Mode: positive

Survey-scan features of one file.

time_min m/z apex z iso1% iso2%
16.48 678.667 5.4e1 - - -
16.48 508.472 3.5e1 - - -
16.48 716.684 2.8e1 - - -
16.48 391.283 2.6e1 - - -
16.48 715.688 2.0e1 - - -
16.48 598.625 2.0e1 - - -
16.48 429.313 2.0e1 - - -
16.48 597.493 1.8e1 - - -
16.49 550.516 5.1e1 - - -
16.49 567.546 4.3e1 - - -
16.49 656.604 3.7e1 - - -
16.49 509.478 2.2e1 - - -
16.50 609.585 5.0e1 - - -
16.50 600.517 3.8e1 - - -
16.50 660.635 3.7e1 - - -
16.50 591.558 3.6e1 - - -
16.50 700.638 2.0e1 - - -
16.50 731.584 1.6e1 - - -
16.50 679.437 1.2e1 - - -
16.51 406.327 4.5e1 - - -
16.51 385.287 2.7e1 - - -
16.51 763.509 2.2e1 - - -
16.51 341.258 1.7e1 - - -
16.51 331.202 1.3e1 - - -
16.52 552.535 5.9e1 - - -
16.52 603.540 3.9e1 - - -
16.52 749.527 3.0e1 - - -
16.52 103.957 2.9e1 - - -
16.52 813.512 2.4e1 - - -
16.52 723.668 1.4e1 - - -
16.52 581.563 4.8e1 - - -
16.52 589.531 3.6e1 - - -
16.52 536.500 3.6e1 - - -
16.52 744.583 3.1e1 - - -
16.52 670.610 3.0e1 - - -
16.52 516.423 1.7e1 - - -
16.53 623.607 4.0e1 - - -
16.53 536.519 3.7e1 - - -
16.53 526.520 3.0e1 - - -
16.53 512.513 3.0e1 - - -
16.53 601.542 2.7e1 - - -
16.53 597.596 2.6e1 - - -
16.53 751.495 1.6e1 - - -
16.53 408.371 1.3e1 - - -
16.53 182.959 1.3e1 - - -
16.54 616.569 4.4e1 - - -
16.54 563.512 4.3e1 - - -
16.54 577.538 3.9e1 - - -
16.54 341.266 1.8e1 - - -
16.54 729.649 1.4e1 - - -
16.54 834.609 1.2e1 - - -
16.55 313.238 2.5e1 - - -
16.55 217.106 2.0e1 - - -
16.55 105.954 1.7e1 - - -
16.55 434.359 1.3e1 - - -
16.55 170.091 1.1e1 - - -
16.56 609.603 3.8e1 - - -
16.56 522.494 3.6e1 - - -
16.56 401.287 3.6e1 - - -
16.56 524.515 3.3e1 - - -
16.56 611.591 2.8e1 - - -
16.56 716.672 2.6e1 - - -
16.56 708.495 2.2e1 - - -
16.56 758.719 2.0e1 - - -
16.56 585.509 1.8e1 - - -
16.57 520.475 3.3e1 - - -
16.57 487.362 2.3e1 - - -
16.57 593.568 5.4e1 - - -
16.57 660.626 4.7e1 - - -
16.57 406.333 4.1e1 - - -
16.57 635.616 4.0e1 - - -
16.57 540.527 3.8e1 - - -
16.57 687.611 3.0e1 - - -
16.57 523.494 2.7e1 - - -
16.57 492.441 2.1e1 - - -
16.58 324.325 4.2e1 - - -
16.58 659.598 3.9e1 - - -
16.58 643.578 3.9e1 - - -
16.58 704.688 3.5e1 - - -
16.58 673.599 3.3e1 - - -
16.58 484.365 1.8e1 - - -
16.58 832.636 1.2e1 - - -
16.59 538.521 5.6e1 1 47 -
16.59 661.631 4.0e1 - - -
16.59 562.533 3.8e1 - - -
16.59 728.660 2.2e1 - - -
16.59 528.541 2.1e1 - - -
16.59 497.460 1.7e1 - - -
16.59 621.415 1.6e1 - - -
16.60 574.516 4.5e1 - - -
16.60 146.979 3.8e1 - - -
16.60 532.482 3.5e1 - - -
16.60 735.724 1.2e1 - - -
16.61 596.598 5.4e1 - - -
16.61 658.610 5.1e1 - - -
16.61 646.624 5.0e1 - - -
16.61 605.554 4.9e1 - - -
16.61 579.548 4.4e1 - - -
16.61 630.588 4.3e1 - - -
16.61 602.559 4.0e1 - - -
16.61 587.520 3.7e1 - - -
16.61 588.544 3.4e1 - - -
16.61 341.262 2.3e1 - - -
16.61 424.357 1.5e1 - - -
16.61 100.505 1.3e1 - - -
16.62 650.640 5.7e1 - - -
16.62 565.537 5.0e1 - - -
16.62 510.499 3.6e1 - - -
16.62 670.609 2.9e1 - - -
16.62 545.476 2.0e1 - - -
16.62 514.521 2.0e1 - - -
16.62 380.340 2.0e1 - - -
16.63 663.631 3.2e1 - - -
16.63 550.519 4.9e1 - - -
16.63 567.553 4.4e1 - - -
16.63 656.582 4.0e1 - - -
16.63 686.643 3.5e1 - - -
16.63 103.956 2.8e1 - - -
16.63 611.625 2.7e1 - - -
16.63 705.679 2.2e1 - - -
16.63 528.412 1.6e1 - - -
16.63 139.988 1.5e1 - - -
16.63 489.320 1.3e1 - - -
16.64 664.630 5.4e1 - - -
16.64 652.646 5.3e1 - - -
16.64 603.551 4.8e1 - - -
16.64 553.526 3.7e1 - - -
16.64 536.499 3.4e1 - - -
16.64 217.101 3.3e1 - - -
16.64 586.509 3.1e1 - - -
16.64 724.673 2.4e1 - - -
16.65 406.327 5.1e1 - - -
16.65 645.586 4.4e1 - - -
16.65 548.494 4.0e1 - - -
16.65 581.572 4.0e1 - - -
16.65 674.643 3.6e1 - - -
16.65 716.692 2.6e1 - - -
16.65 712.641 2.5e1 - - -
16.65 521.475 2.0e1 - - -
16.65 533.363 1.7e1 - - -
16.65 749.513 1.6e1 - - -
16.65 541.535 1.5e1 - - -
16.66 605.568 4.9e1 - - -
16.66 443.337 3.4e1 - - -
16.66 570.458 2.6e1 - - -
16.66 217.098 1.9e1 - - -
16.66 625.633 1.8e1 - - -
16.67 590.550 5.9e1 - - -
16.67 385.294 2.9e1 - - -
16.67 518.458 2.4e1 - - -
16.67 583.474 1.1e1 - - -
16.68 551.516 3.1e1 - - -
16.68 702.665 2.8e1 - - -
16.68 687.642 1.9e1 - - -
16.68 651.556 1.8e1 - - -
16.68 250.169 1.4e1 - - -
16.69 526.525 3.8e1 - - -
16.69 512.505 2.8e1 - - -
16.69 521.463 2.6e1 - - -
16.69 397.326 2.1e1 - - -
16.69 273.165 1.9e1 - - -
16.69 685.428 1.7e1 - - -
16.69 143.959 1.6e1 - - -
16.69 359.230 1.4e1 - - -
16.70 167.032 5.6e1 - - -
16.70 602.543 5.3e1 - - -
16.70 607.585 4.0e1 - - -
16.70 688.663 3.9e1 - - -
16.70 401.279 3.8e1 - - -
16.70 927.212 1.4e1 - - -
16.70 105.952 1.1e1 - - -
16.71 217.105 2.5e1 - - -
16.71 489.342 2.1e1 - - -
16.71 530.464 1.5e1 - - -
16.72 633.591 4.1e1 - - -
16.72 560.506 3.2e1 - - -
16.72 445.310 2.8e1 - - -
16.73 648.624 5.8e1 - - -
16.73 646.611 5.4e1 - - -
16.73 649.624 4.6e1 - - -
16.73 522.489 3.5e1 - - -
16.73 102.127 2.5e1 - - -
16.73 520.469 2.2e1 - - -
16.73 484.381 1.9e1 - - -
16.73 339.338 1.6e1 - - -
16.73 576.530 5.3e1 - - -
16.73 338.342 4.5e1 - - -
16.73 644.594 4.4e1 - - -
16.73 611.181 3.7e1 - - -
16.73 597.594 3.7e1 - - -
16.73 583.563 3.3e1 - - -
16.73 416.365 2.5e1 - - -
16.73 730.713 1.7e1 - - -
16.74 612.173 3.3e1 - - -
16.74 547.485 3.1e1 - - -
16.74 654.588 2.6e1 - - -
16.75 624.196 3.2e1 - - -
16.75 443.333 2.6e1 - - -
16.75 547.475 2.4e1 - - -
16.75 626.654 2.4e1 - - -
